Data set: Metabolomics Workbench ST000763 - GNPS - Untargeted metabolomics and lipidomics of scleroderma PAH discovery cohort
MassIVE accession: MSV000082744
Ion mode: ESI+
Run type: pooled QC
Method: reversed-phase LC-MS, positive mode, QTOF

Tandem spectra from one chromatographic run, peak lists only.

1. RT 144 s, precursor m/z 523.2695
moz=59.063; rel=205
moz=184.066; rel=19
moz=184.077; rel=68
moz=235.135; rel=33
moz=321.203; rel=39
moz=403.213; rel=611
moz=424.263; rel=44
moz=463.219; rel=139
moz=505.411; rel=32
moz=523.270; rel=999

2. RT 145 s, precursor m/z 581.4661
moz=59.062; rel=57
moz=184.075; rel=23
moz=310.309; rel=29
moz=341.306; rel=156
moz=369.353; rel=113
moz=370.356; rel=298
moz=464.316; rel=71
moz=482.324; rel=459
moz=521.258; rel=29
moz=521.268; rel=28
moz=521.378; rel=34
moz=524.374; rel=85
moz=563.495; rel=38
moz=581.475; rel=999

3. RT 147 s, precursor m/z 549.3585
moz=119.086; rel=229
moz=120.089; rel=92
moz=133.065; rel=71
moz=134.070; rel=23
moz=263.125; rel=52
moz=264.133; rel=53
moz=397.199; rel=29
moz=398.206; rel=88
moz=411.187; rel=24
moz=412.183; rel=38
moz=434.157; rel=32
moz=490.291; rel=63
moz=532.277; rel=999
moz=549.359; rel=234

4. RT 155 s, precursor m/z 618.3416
moz=88.077; rel=72
moz=88.114; rel=106
moz=119.086; rel=119
moz=133.066; rel=29
moz=235.148; rel=11
moz=263.128; rel=44
moz=307.117; rel=24
moz=339.248; rel=11
moz=397.200; rel=61
moz=411.178; rel=32
moz=531.274; rel=513
moz=559.170; rel=9
moz=616.420; rel=9
moz=618.347; rel=999

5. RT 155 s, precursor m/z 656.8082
moz=337.023; rel=25
moz=525.178; rel=60
moz=526.180; rel=42
moz=527.182; rel=67
moz=581.241; rel=256
moz=582.251; rel=95
moz=583.247; rel=408
moz=637.304; rel=700
moz=638.312; rel=38
moz=639.310; rel=999
moz=640.313; rel=81
moz=648.293; rel=26
moz=654.332; rel=104
moz=656.807; rel=188

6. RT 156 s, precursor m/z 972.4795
moz=525.179; rel=21
moz=581.241; rel=163
moz=637.304; rel=999
moz=638.306; rel=38
moz=654.331; rel=297
moz=972.477; rel=225

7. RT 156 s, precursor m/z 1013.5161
moz=100.113; rel=26
moz=525.178; rel=17
moz=581.235; rel=180
moz=637.303; rel=999
moz=638.312; rel=19
moz=654.330; rel=231
moz=659.283; rel=10
moz=736.409; rel=900
moz=974.925; rel=74
moz=1013.514; rel=309

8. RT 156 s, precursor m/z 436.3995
moz=133.084; rel=26
moz=149.020; rel=63
moz=183.044; rel=12
moz=195.123; rel=207
moz=237.133; rel=7
moz=353.175; rel=38
moz=376.244; rel=17
moz=383.281; rel=26
moz=391.349; rel=36
moz=418.378; rel=18
moz=419.314; rel=46
moz=419.340; rel=18
moz=436.397; rel=999

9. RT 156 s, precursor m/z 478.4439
moz=88.079; rel=317
moz=88.113; rel=999
moz=100.107; rel=98
moz=165.088; rel=63
moz=168.114; rel=127
moz=281.055; rel=123
moz=418.187; rel=401
moz=425.324; rel=101
moz=443.308; rel=52
moz=460.197; rel=53
moz=461.374; rel=263

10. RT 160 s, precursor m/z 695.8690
moz=59.064; rel=107
moz=100.114; rel=88
moz=393.086; rel=34
moz=525.182; rel=53
moz=526.173; rel=58
moz=580.530; rel=59
moz=581.237; rel=307
moz=582.247; rel=257
moz=635.457; rel=69
moz=637.301; rel=999
moz=638.307; rel=792
moz=654.332; rel=247
moz=655.335; rel=258
moz=695.871; rel=48

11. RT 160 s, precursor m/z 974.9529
moz=338.241; rel=16
moz=581.238; rel=140
moz=582.238; rel=27
moz=635.233; rel=14
moz=637.296; rel=860
moz=638.302; rel=96
moz=639.299; rel=57
moz=654.326; rel=303
moz=656.351; rel=29
moz=659.285; rel=845
moz=660.291; rel=49
moz=914.703; rel=26
moz=966.434; rel=22
moz=974.956; rel=999

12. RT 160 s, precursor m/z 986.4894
moz=350.210; rel=66
moz=581.244; rel=95
moz=616.163; rel=65
moz=616.183; rel=22
moz=617.185; rel=366
moz=637.307; rel=999
moz=654.349; rel=112
moz=659.308; rel=158
moz=660.296; rel=68
moz=682.357; rel=782
moz=924.416; rel=107
moz=986.483; rel=275

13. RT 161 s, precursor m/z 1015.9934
moz=100.113; rel=14
moz=659.285; rel=999
moz=736.407; rel=732
moz=737.405; rel=13
moz=1016.003; rel=643

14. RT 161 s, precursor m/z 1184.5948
moz=119.085; rel=24
moz=263.127; rel=12
moz=307.117; rel=19
moz=397.199; rel=48
moz=411.181; rel=24
moz=531.273; rel=999
moz=548.299; rel=72
moz=581.241; rel=12
moz=637.302; rel=191
moz=654.332; rel=74
moz=1184.596; rel=495

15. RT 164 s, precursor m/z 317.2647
moz=95.089; rel=107
moz=101.120; rel=88
moz=102.088; rel=171
moz=127.080; rel=99
moz=153.125; rel=109
moz=161.127; rel=83
moz=196.973; rel=92
moz=245.229; rel=103
moz=256.966; rel=999
moz=263.229; rel=142
moz=275.184; rel=145
moz=281.247; rel=397
moz=282.247; rel=239
moz=299.180; rel=114

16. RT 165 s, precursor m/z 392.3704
moz=71.087; rel=55
moz=100.114; rel=167
moz=149.024; rel=894
moz=150.026; rel=412
moz=167.035; rel=136
moz=271.937; rel=196
moz=279.150; rel=108
moz=280.165; rel=51
moz=293.167; rel=140
moz=309.158; rel=135
moz=309.186; rel=149
moz=357.303; rel=48
moz=375.318; rel=109
moz=392.376; rel=999

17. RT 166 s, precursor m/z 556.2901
moz=83.091; rel=25
moz=100.113; rel=165
moz=107.048; rel=34
moz=131.088; rel=23
moz=147.083; rel=17
moz=159.079; rel=150
moz=175.016; rel=29
moz=253.126; rel=26
moz=371.238; rel=56
moz=483.183; rel=81
moz=483.203; rel=42
moz=539.251; rel=704
moz=539.427; rel=64
moz=556.291; rel=999

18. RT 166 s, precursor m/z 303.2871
moz=59.066; rel=212
moz=88.111; rel=777
moz=100.109; rel=759
moz=107.067; rel=214
moz=107.073; rel=999
moz=135.085; rel=160
moz=181.023; rel=278
moz=220.117; rel=409
moz=243.011; rel=215
moz=251.976; rel=219
moz=261.140; rel=446
moz=268.203; rel=452

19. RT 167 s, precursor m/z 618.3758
moz=88.077; rel=196
moz=88.113; rel=291
moz=119.087; rel=185
moz=133.067; rel=41
moz=243.097; rel=16
moz=263.129; rel=85
moz=307.113; rel=24
moz=395.206; rel=11
moz=397.198; rel=110
moz=411.182; rel=54
moz=531.273; rel=999
moz=559.173; rel=10
moz=616.381; rel=14

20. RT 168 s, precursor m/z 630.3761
moz=83.087; rel=27
moz=100.114; rel=352
moz=119.086; rel=247
moz=133.065; rel=58
moz=235.148; rel=21
moz=237.161; rel=11
moz=243.103; rel=15
moz=263.128; rel=102
moz=307.117; rel=45
moz=397.201; rel=176
moz=411.181; rel=77
moz=531.273; rel=999
moz=628.368; rel=12
moz=630.377; rel=981

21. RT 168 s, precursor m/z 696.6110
moz=59.063; rel=8
moz=83.087; rel=10
moz=100.113; rel=160
moz=263.236; rel=7
moz=281.247; rel=34
moz=299.259; rel=11
moz=309.275; rel=16
moz=317.267; rel=27
moz=356.219; rel=6
moz=561.480; rel=6
moz=581.540; rel=11
moz=636.457; rel=47
moz=664.457; rel=8
moz=696.611; rel=999

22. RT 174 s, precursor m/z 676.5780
moz=100.113; rel=193
moz=184.072; rel=48
moz=279.231; rel=22
moz=434.157; rel=8
moz=557.150; rel=11
moz=557.169; rel=8
moz=559.468; rel=15
moz=559.488; rel=11
moz=577.367; rel=8
moz=577.475; rel=21
moz=616.173; rel=300
moz=616.389; rel=9
moz=616.421; rel=11
moz=676.582; rel=999

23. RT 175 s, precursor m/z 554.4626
moz=133.087; rel=59
moz=207.034; rel=95
moz=223.062; rel=211
moz=266.999; rel=180
moz=281.052; rel=212
moz=297.083; rel=59
moz=327.199; rel=42
moz=355.070; rel=572
moz=371.100; rel=900
moz=420.185; rel=83
moz=519.136; rel=51
moz=537.145; rel=90
moz=537.434; rel=410
moz=554.462; rel=999

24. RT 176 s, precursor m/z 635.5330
moz=59.064; rel=115
moz=100.114; rel=31
moz=184.074; rel=25
moz=337.203; rel=125
moz=353.201; rel=33
moz=355.216; rel=999
moz=532.279; rel=39
moz=533.277; rel=29
moz=535.292; rel=29
moz=553.255; rel=177
moz=572.378; rel=34
moz=575.219; rel=39
moz=617.452; rel=53
moz=635.535; rel=935

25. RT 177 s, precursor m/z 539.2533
moz=119.083; rel=17
moz=123.116; rel=9
moz=131.087; rel=9
moz=159.078; rel=197
moz=175.007; rel=17
moz=175.017; rel=66
moz=231.078; rel=60
moz=253.117; rel=25
moz=355.075; rel=74
moz=479.269; rel=17
moz=483.188; rel=156
moz=504.401; rel=53
moz=539.254; rel=999

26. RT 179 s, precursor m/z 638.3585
moz=83.085; rel=24
moz=100.113; rel=483
moz=101.113; rel=58
moz=525.181; rel=69
moz=526.184; rel=71
moz=539.252; rel=110
moz=539.336; rel=72
moz=553.252; rel=146
moz=553.275; rel=86
moz=581.230; rel=32
moz=581.255; rel=37
moz=582.251; rel=264
moz=594.246; rel=30
moz=638.366; rel=999

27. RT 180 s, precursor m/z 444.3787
moz=59.064; rel=402
moz=100.115; rel=62
moz=185.120; rel=12
moz=299.166; rel=31
moz=315.175; rel=8
moz=324.229; rel=36
moz=345.196; rel=33
moz=363.364; rel=26
moz=381.372; rel=35
moz=399.252; rel=216
moz=408.405; rel=27
moz=427.219; rel=9
moz=427.248; rel=9
moz=444.377; rel=999

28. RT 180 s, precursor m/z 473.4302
moz=59.065; rel=228
moz=70.063; rel=12
moz=88.077; rel=883
moz=88.114; rel=999
moz=100.115; rel=43
moz=244.190; rel=112
moz=277.221; rel=24
moz=306.191; rel=189
moz=473.431; rel=867

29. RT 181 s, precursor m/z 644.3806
moz=100.113; rel=41
moz=119.087; rel=24
moz=133.089; rel=15
moz=183.039; rel=64
moz=229.000; rel=136
moz=379.103; rel=64
moz=379.121; rel=16
moz=435.169; rel=999
moz=459.278; rel=25
moz=531.255; rel=16
moz=531.285; rel=51
moz=545.281; rel=564
moz=627.462; rel=21
moz=644.384; rel=988

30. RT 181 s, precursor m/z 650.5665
moz=83.085; rel=20
moz=100.114; rel=264
moz=184.075; rel=158
moz=352.183; rel=42
moz=370.193; rel=212
moz=509.399; rel=13
moz=533.439; rel=26
moz=533.462; rel=65
moz=590.409; rel=143
moz=609.295; rel=55
moz=650.569; rel=999

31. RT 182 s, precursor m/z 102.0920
moz=57.075; rel=14
moz=58.069; rel=98
moz=60.048; rel=999
moz=60.084; rel=172
moz=72.082; rel=24
moz=74.099; rel=83
moz=102.092; rel=638

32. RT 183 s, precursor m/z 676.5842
moz=83.086; rel=10
moz=100.113; rel=157
moz=101.116; rel=8
moz=184.075; rel=10
moz=286.308; rel=6
moz=557.156; rel=25
moz=559.470; rel=36
moz=577.409; rel=6
moz=577.483; rel=26
moz=616.176; rel=244
moz=616.427; rel=25
moz=676.582; rel=999

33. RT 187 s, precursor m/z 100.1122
moz=53.043; rel=41
moz=55.058; rel=999
moz=83.088; rel=717
moz=100.115; rel=582

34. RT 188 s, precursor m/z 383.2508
moz=323.226; rel=999
moz=324.230; rel=14
moz=341.237; rel=11
moz=383.252; rel=434

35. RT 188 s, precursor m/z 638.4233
moz=59.063; rel=171
moz=363.160; rel=17
moz=419.231; rel=16
moz=475.299; rel=21
moz=509.191; rel=17
moz=526.190; rel=31
moz=581.246; rel=44
moz=582.246; rel=135
moz=593.363; rel=72
moz=603.513; rel=19
moz=621.274; rel=46
moz=621.298; rel=97
moz=621.366; rel=50
moz=638.422; rel=999

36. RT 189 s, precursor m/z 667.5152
moz=309.209; rel=213
moz=323.225; rel=249
moz=383.246; rel=48
moz=607.494; rel=195
moz=665.378; rel=5
moz=667.514; rel=999

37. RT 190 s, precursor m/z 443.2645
moz=309.207; rel=548
moz=323.223; rel=999
moz=365.239; rel=22
moz=383.244; rel=228
moz=383.287; rel=27

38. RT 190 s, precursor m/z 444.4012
moz=55.058; rel=21
moz=59.064; rel=38
moz=83.087; rel=49
moz=100.113; rel=486
moz=133.087; rel=14
moz=309.206; rel=98
moz=310.211; rel=290
moz=315.176; rel=23
moz=323.225; rel=254
moz=324.227; rel=999
moz=383.244; rel=43
moz=384.251; rel=245
moz=384.293; rel=27
moz=399.249; rel=18

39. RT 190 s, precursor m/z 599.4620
moz=163.111; rel=7
moz=195.103; rel=6
moz=203.142; rel=8
moz=204.147; rel=9
moz=219.174; rel=493
moz=220.178; rel=585
moz=221.180; rel=223
moz=525.318; rel=8
moz=526.313; rel=14
moz=546.498; rel=17
moz=581.455; rel=17
moz=582.378; rel=72
moz=599.458; rel=999

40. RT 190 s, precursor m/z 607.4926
moz=165.092; rel=60
moz=323.225; rel=999
moz=323.270; rel=11
moz=431.384; rel=186
moz=589.414; rel=24
moz=590.451; rel=15
moz=607.496; rel=632

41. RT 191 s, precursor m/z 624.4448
moz=141.019; rel=14
moz=165.091; rel=374
moz=429.371; rel=15
moz=431.387; rel=999
moz=607.414; rel=140
moz=624.443; rel=512

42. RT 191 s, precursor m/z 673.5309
moz=328.193; rel=11
moz=329.241; rel=999
moz=367.281; rel=166
moz=389.263; rel=60
moz=574.318; rel=16
moz=574.391; rel=45
moz=613.504; rel=80
moz=637.439; rel=21
moz=673.530; rel=764

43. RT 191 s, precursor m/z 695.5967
moz=350.305; rel=42
moz=351.307; rel=999
moz=580.532; rel=78
moz=635.450; rel=50
moz=695.595; rel=351

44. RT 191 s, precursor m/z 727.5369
moz=309.209; rel=152
moz=323.225; rel=110
moz=383.247; rel=69
moz=443.266; rel=178
moz=607.495; rel=119
moz=667.514; rel=999
moz=727.532; rel=87

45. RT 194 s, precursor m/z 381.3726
moz=84.081; rel=125
moz=100.114; rel=133
moz=172.943; rel=123
moz=195.122; rel=125
moz=260.958; rel=255
moz=280.189; rel=120
moz=282.183; rel=157
moz=321.209; rel=135
moz=323.224; rel=999
moz=339.203; rel=145
moz=345.349; rel=160
moz=363.361; rel=219
moz=364.322; rel=96
moz=381.372; rel=532

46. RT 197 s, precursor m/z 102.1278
moz=56.062; rel=14
moz=58.068; rel=71
moz=58.080; rel=10
moz=60.048; rel=679
moz=60.084; rel=169
moz=72.084; rel=18
moz=74.100; rel=54
moz=84.085; rel=11
moz=102.130; rel=999

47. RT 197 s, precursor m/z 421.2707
moz=100.111; rel=51
moz=112.999; rel=291
moz=143.149; rel=51
moz=169.025; rel=999
moz=240.948; rel=53
moz=256.964; rel=55
moz=256.998; rel=137
moz=300.987; rel=118
moz=322.295; rel=61
moz=326.039; rel=46
moz=338.979; rel=94
moz=339.187; rel=47
moz=386.339; rel=92
moz=421.267; rel=762

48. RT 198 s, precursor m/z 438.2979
moz=97.101; rel=13
moz=109.102; rel=13
moz=113.001; rel=161
moz=133.086; rel=27
moz=169.025; rel=801
moz=239.147; rel=36
moz=253.257; rel=16
moz=421.270; rel=999
moz=421.332; rel=14
moz=421.348; rel=44
moz=438.298; rel=283

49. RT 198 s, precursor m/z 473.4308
moz=59.064; rel=212
moz=85.076; rel=31
moz=88.078; rel=735
moz=88.113; rel=999
moz=100.116; rel=101
moz=123.040; rel=112
moz=227.164; rel=51
moz=244.181; rel=105
moz=353.161; rel=63
moz=353.236; rel=63
moz=353.255; rel=32
moz=413.262; rel=672
moz=413.287; rel=51
moz=473.432; rel=725

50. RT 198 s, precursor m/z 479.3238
moz=59.063; rel=221
moz=88.076; rel=100
moz=88.115; rel=238
moz=89.118; rel=67
moz=89.126; rel=76
moz=149.025; rel=29
moz=479.320; rel=999

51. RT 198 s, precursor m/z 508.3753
moz=88.077; rel=437
moz=88.114; rel=999
moz=100.112; rel=62
moz=123.079; rel=14
moz=133.067; rel=15
moz=235.141; rel=19
moz=236.153; rel=19
moz=282.123; rel=21
moz=368.288; rel=24
moz=424.218; rel=17
moz=450.250; rel=27
moz=473.374; rel=37
moz=491.271; rel=28
moz=491.303; rel=84

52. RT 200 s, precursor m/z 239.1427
moz=59.059; rel=40
moz=84.083; rel=86
moz=105.036; rel=129
moz=110.019; rel=86
moz=127.051; rel=114
moz=152.073; rel=97
moz=154.089; rel=53
moz=155.046; rel=208
moz=163.074; rel=216
moz=170.079; rel=102
moz=180.076; rel=40
moz=197.091; rel=103
moz=197.105; rel=73
moz=239.139; rel=999

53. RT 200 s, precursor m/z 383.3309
moz=100.115; rel=92
moz=112.927; rel=17
moz=191.174; rel=14
moz=218.946; rel=28
moz=278.976; rel=22
moz=284.164; rel=57
moz=284.294; rel=141
moz=322.986; rel=45
moz=323.004; rel=14
moz=323.227; rel=381
moz=324.196; rel=19
moz=324.230; rel=14
moz=325.277; rel=14
moz=383.331; rel=999

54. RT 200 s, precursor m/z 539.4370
moz=59.063; rel=999
moz=59.071; rel=220
moz=103.024; rel=145
moz=118.125; rel=311
moz=119.084; rel=156
moz=323.219; rel=129
moz=405.199; rel=144
moz=440.348; rel=601
moz=479.300; rel=627

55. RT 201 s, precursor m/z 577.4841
moz=119.084; rel=43
moz=265.220; rel=41
moz=391.367; rel=41
moz=435.348; rel=57
moz=460.376; rel=42
moz=463.374; rel=43
moz=478.194; rel=72
moz=523.438; rel=45
moz=532.249; rel=38
moz=532.279; rel=94
moz=541.467; rel=71
moz=559.469; rel=528
moz=560.488; rel=36
moz=577.477; rel=999

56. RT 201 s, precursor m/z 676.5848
moz=83.087; rel=9
moz=100.113; rel=177
moz=184.077; rel=9
moz=279.231; rel=20
moz=286.305; rel=14
moz=425.326; rel=13
moz=557.163; rel=25
moz=559.468; rel=33
moz=577.485; rel=35
moz=615.425; rel=9
moz=616.177; rel=373
moz=616.431; rel=31
moz=617.182; rel=23
moz=676.584; rel=999

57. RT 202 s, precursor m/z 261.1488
moz=71.953; rel=19
moz=98.977; rel=999
moz=99.979; rel=229
moz=114.924; rel=49
moz=140.001; rel=243
moz=141.003; rel=244
moz=158.997; rel=156
moz=159.033; rel=313
moz=159.992; rel=116
moz=160.009; rel=43
moz=201.046; rel=97
moz=201.063; rel=65
moz=220.053; rel=34
moz=261.149; rel=222

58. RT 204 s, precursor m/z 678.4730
moz=100.114; rel=64
moz=101.113; rel=23
moz=124.995; rel=5
moz=184.073; rel=172
moz=617.180; rel=52
moz=618.179; rel=337
moz=618.209; rel=45
moz=618.394; rel=37
moz=618.441; rel=11
moz=637.305; rel=23
moz=637.325; rel=30
moz=642.478; rel=23
moz=678.465; rel=999

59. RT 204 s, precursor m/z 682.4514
moz=59.063; rel=50
moz=119.085; rel=51
moz=133.066; rel=31
moz=237.158; rel=50
moz=307.118; rel=28
moz=353.182; rel=32
moz=411.180; rel=64
moz=531.262; rel=28
moz=531.280; rel=51
moz=581.268; rel=33
moz=637.340; rel=445
moz=665.341; rel=146
moz=665.365; rel=60
moz=682.447; rel=999

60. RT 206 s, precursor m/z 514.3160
moz=83.088; rel=15
moz=100.114; rel=141
moz=119.085; rel=61
moz=131.050; rel=11
moz=135.080; rel=19
moz=281.134; rel=25
moz=307.107; rel=17
moz=335.331; rel=60
moz=415.211; rel=157
moz=429.197; rel=20
moz=479.374; rel=21
moz=514.312; rel=999

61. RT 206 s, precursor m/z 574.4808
moz=100.114; rel=89
moz=149.132; rel=45
moz=277.215; rel=162
moz=279.231; rel=205
moz=387.338; rel=48
moz=415.352; rel=43
moz=445.212; rel=33
moz=449.358; rel=41
moz=473.361; rel=99
moz=521.423; rel=40
moz=521.443; rel=46
moz=539.432; rel=86
moz=557.455; rel=999
moz=574.473; rel=911

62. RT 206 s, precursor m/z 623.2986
moz=59.063; rel=121
moz=100.115; rel=10
moz=524.271; rel=7
moz=563.132; rel=8
moz=563.220; rel=62
moz=623.305; rel=999

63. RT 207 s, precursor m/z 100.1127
moz=53.042; rel=44
moz=55.058; rel=999
moz=83.088; rel=746
moz=100.114; rel=594

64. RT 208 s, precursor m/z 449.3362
moz=59.063; rel=573
moz=84.082; rel=13
moz=279.242; rel=31
moz=366.182; rel=27
moz=389.258; rel=18
moz=431.194; rel=29
moz=449.339; rel=999

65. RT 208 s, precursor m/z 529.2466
moz=113.098; rel=261
moz=361.099; rel=133
moz=417.166; rel=107
moz=529.240; rel=999

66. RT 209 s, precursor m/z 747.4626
moz=184.069; rel=97
moz=400.146; rel=139
moz=506.184; rel=510
moz=544.242; rel=115
moz=562.251; rel=511
moz=600.299; rel=82
moz=614.182; rel=88
moz=618.316; rel=999
moz=674.371; rel=349
moz=674.395; rel=221
moz=687.344; rel=124
moz=687.391; rel=207
moz=729.529; rel=134
moz=730.429; rel=243

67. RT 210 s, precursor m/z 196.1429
moz=69.965; rel=89
moz=71.942; rel=143
moz=85.044; rel=16
moz=112.049; rel=170
moz=113.951; rel=999
moz=131.967; rel=61
moz=154.096; rel=199
moz=154.108; rel=43
moz=154.978; rel=866
moz=196.146; rel=648

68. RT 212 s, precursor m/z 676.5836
moz=83.086; rel=14
moz=100.113; rel=244
moz=279.237; rel=34
moz=286.313; rel=18
moz=378.358; rel=20
moz=559.470; rel=31
moz=577.349; rel=63
moz=577.463; rel=56
moz=577.493; rel=19
moz=616.178; rel=556
moz=616.425; rel=52
moz=617.182; rel=26
moz=623.495; rel=13
moz=676.588; rel=999

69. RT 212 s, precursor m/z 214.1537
moz=85.041; rel=330
moz=112.965; rel=119
moz=113.036; rel=497
moz=113.069; rel=60
moz=113.951; rel=149
moz=127.089; rel=638
moz=155.079; rel=261
moz=172.109; rel=110
moz=172.985; rel=179
moz=172.992; rel=37
moz=173.134; rel=74
moz=197.129; rel=999
moz=197.153; rel=118
moz=214.153; rel=763

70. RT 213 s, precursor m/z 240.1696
moz=84.083; rel=89
moz=85.040; rel=294
moz=88.114; rel=65
moz=115.049; rel=45
moz=127.088; rel=999
moz=139.010; rel=65
moz=149.026; rel=169
moz=180.084; rel=56
moz=180.976; rel=149
moz=181.128; rel=75
moz=198.085; rel=147
moz=198.116; rel=244
moz=223.121; rel=62
moz=240.167; rel=146

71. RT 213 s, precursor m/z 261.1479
moz=98.976; rel=999
moz=99.008; rel=117
moz=99.977; rel=143
moz=99.986; rel=101
moz=140.002; rel=309
moz=141.005; rel=482
moz=158.990; rel=99
moz=158.999; rel=115
moz=159.033; rel=308
moz=159.908; rel=132
moz=160.001; rel=165
moz=160.037; rel=130
moz=178.055; rel=104
moz=200.070; rel=277

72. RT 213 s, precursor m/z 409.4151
moz=55.058; rel=31
moz=57.074; rel=47
moz=71.088; rel=44
moz=83.092; rel=36
moz=100.113; rel=497
moz=149.023; rel=999
moz=150.027; rel=494
moz=167.032; rel=117
moz=168.036; rel=51
moz=280.170; rel=79
moz=283.183; rel=35
moz=391.346; rel=83
moz=392.288; rel=836
moz=409.410; rel=303

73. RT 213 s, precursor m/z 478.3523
moz=70.068; rel=18
moz=88.077; rel=419
moz=88.113; rel=999
moz=418.217; rel=29
moz=418.289; rel=14
moz=460.191; rel=80
moz=478.354; rel=479

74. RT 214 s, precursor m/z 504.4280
moz=59.064; rel=51
moz=88.073; rel=26
moz=100.114; rel=44
moz=119.083; rel=16
moz=133.066; rel=22
moz=164.080; rel=62
moz=165.090; rel=101
moz=391.294; rel=45
moz=421.177; rel=15
moz=421.217; rel=69
moz=428.363; rel=999
moz=446.373; rel=436
moz=504.428; rel=283

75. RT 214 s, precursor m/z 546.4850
moz=83.087; rel=59
moz=100.113; rel=680
moz=101.110; rel=19
moz=165.083; rel=30
moz=428.362; rel=55
moz=429.370; rel=180
moz=446.374; rel=32
moz=447.377; rel=149
moz=447.414; rel=18
moz=487.278; rel=48
moz=487.298; rel=19
moz=511.426; rel=15
moz=529.418; rel=19
moz=546.489; rel=999

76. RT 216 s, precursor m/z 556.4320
moz=100.111; rel=16
moz=133.066; rel=17
moz=133.085; rel=39
moz=177.093; rel=168
moz=177.116; rel=24
moz=258.239; rel=17
moz=353.210; rel=20
moz=371.228; rel=239
moz=401.233; rel=29
moz=457.290; rel=31
moz=503.307; rel=16
moz=538.252; rel=17
moz=539.351; rel=25
moz=556.434; rel=999

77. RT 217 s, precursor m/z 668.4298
moz=100.112; rel=37
moz=119.086; rel=40
moz=297.123; rel=16
moz=353.182; rel=42
moz=539.211; rel=17
moz=539.245; rel=17
moz=569.322; rel=62
moz=569.382; rel=97
moz=595.291; rel=135
moz=608.265; rel=19
moz=609.413; rel=23
moz=627.169; rel=19
moz=651.355; rel=999
moz=668.434; rel=500

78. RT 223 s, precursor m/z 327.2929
moz=88.115; rel=111
moz=98.985; rel=999
moz=100.113; rel=300
moz=152.062; rel=311
moz=153.070; rel=106
moz=174.991; rel=857
moz=201.117; rel=97
moz=215.027; rel=461
moz=228.091; rel=200
moz=233.036; rel=131
moz=251.004; rel=850
moz=310.151; rel=91
moz=310.247; rel=121
moz=327.289; rel=357

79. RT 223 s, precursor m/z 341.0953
moz=77.038; rel=149
moz=98.976; rel=85
moz=152.064; rel=157
moz=165.070; rel=164
moz=215.033; rel=500
moz=228.090; rel=964
moz=229.033; rel=258
moz=236.932; rel=786
moz=265.063; rel=555
moz=280.919; rel=999

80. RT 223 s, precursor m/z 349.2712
moz=57.075; rel=236
moz=98.998; rel=311
moz=101.118; rel=315
moz=140.985; rel=743
moz=152.085; rel=771
moz=164.079; rel=802
moz=206.059; rel=899
moz=254.911; rel=999
moz=266.118; rel=766
moz=286.899; rel=265
moz=307.180; rel=274

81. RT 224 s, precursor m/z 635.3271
moz=163.110; rel=14
moz=219.174; rel=58
moz=241.207; rel=35
moz=279.124; rel=52
moz=335.172; rel=12
moz=361.095; rel=52
moz=467.132; rel=56
moz=523.196; rel=205
moz=531.232; rel=16
moz=557.317; rel=21
moz=575.360; rel=27
moz=579.258; rel=152
moz=618.186; rel=28
moz=635.324; rel=999

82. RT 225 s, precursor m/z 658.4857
moz=100.115; rel=94
moz=133.085; rel=20
moz=147.112; rel=34
moz=177.091; rel=243
moz=219.173; rel=19
moz=459.263; rel=123
moz=473.250; rel=28
moz=559.306; rel=28
moz=559.333; rel=37
moz=597.440; rel=21
moz=598.422; rel=200
moz=620.434; rel=32
moz=641.361; rel=46
moz=658.486; rel=999

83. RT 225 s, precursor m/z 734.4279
moz=100.111; rel=47
moz=184.082; rel=22
moz=219.173; rel=26
moz=327.076; rel=27
moz=391.285; rel=19
moz=433.232; rel=19
moz=579.259; rel=21
moz=579.284; rel=17
moz=616.176; rel=402
moz=635.324; rel=212
moz=635.353; rel=16
moz=674.189; rel=23
moz=674.219; rel=86
moz=734.422; rel=999

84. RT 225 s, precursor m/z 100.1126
moz=53.042; rel=44
moz=54.891; rel=13
moz=55.058; rel=999
moz=83.088; rel=712
moz=100.114; rel=590

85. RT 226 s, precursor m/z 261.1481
moz=54.985; rel=145
moz=88.073; rel=114
moz=98.978; rel=999
moz=99.978; rel=322
moz=101.948; rel=74
moz=140.002; rel=268
moz=141.003; rel=231
moz=158.993; rel=246
moz=159.035; rel=230
moz=159.999; rel=92
moz=160.036; rel=244
moz=178.054; rel=146
moz=201.060; rel=432
moz=219.124; rel=72

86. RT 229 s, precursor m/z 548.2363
moz=117.038; rel=132
moz=159.084; rel=118
moz=175.059; rel=144
moz=175.083; rel=165
moz=191.055; rel=95
moz=217.126; rel=999
moz=263.124; rel=101
moz=267.003; rel=127
moz=291.143; rel=518
moz=355.066; rel=258
moz=531.204; rel=341
moz=531.241; rel=108
moz=531.276; rel=242
moz=548.233; rel=427

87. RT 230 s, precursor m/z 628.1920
moz=73.048; rel=36
moz=207.031; rel=75
moz=223.064; rel=229
moz=241.073; rel=39
moz=266.997; rel=234
moz=281.052; rel=188
moz=297.084; rel=89
moz=341.015; rel=191
moz=355.069; rel=999
moz=371.100; rel=969
moz=429.090; rel=182
moz=445.113; rel=318
moz=611.170; rel=39
moz=628.193; rel=659

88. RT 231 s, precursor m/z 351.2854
moz=84.084; rel=25
moz=109.101; rel=25
moz=127.085; rel=72
moz=128.951; rel=34
moz=152.117; rel=37
moz=155.082; rel=27
moz=197.123; rel=48
moz=238.158; rel=24
moz=252.140; rel=34
moz=252.172; rel=23
moz=309.143; rel=56
moz=309.178; rel=37
moz=309.197; rel=62
moz=351.284; rel=999

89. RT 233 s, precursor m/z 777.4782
moz=179.108; rel=130
moz=219.175; rel=412
moz=468.211; rel=101
moz=486.233; rel=55
moz=524.273; rel=172
moz=616.176; rel=103
moz=617.187; rel=144
moz=618.183; rel=160
moz=648.320; rel=309
moz=648.341; rel=91
moz=686.390; rel=116
moz=704.374; rel=92
moz=717.366; rel=94
moz=777.484; rel=999

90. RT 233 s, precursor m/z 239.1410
moz=77.039; rel=44
moz=84.079; rel=41
moz=105.032; rel=56
moz=110.027; rel=83
moz=127.053; rel=56
moz=152.072; rel=110
moz=154.087; rel=62
moz=155.048; rel=56
moz=155.090; rel=37
moz=163.076; rel=171
moz=170.078; rel=63
moz=197.091; rel=245
moz=197.140; rel=153
moz=239.141; rel=999

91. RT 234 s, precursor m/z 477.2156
moz=83.051; rel=18
moz=117.011; rel=70
moz=135.023; rel=12
moz=147.021; rel=49
moz=159.025; rel=15
moz=165.030; rel=127
moz=183.041; rel=224
moz=198.993; rel=28
moz=229.001; rel=567
moz=271.041; rel=36
moz=379.106; rel=162
moz=417.156; rel=145
moz=435.168; rel=999
moz=477.213; rel=563
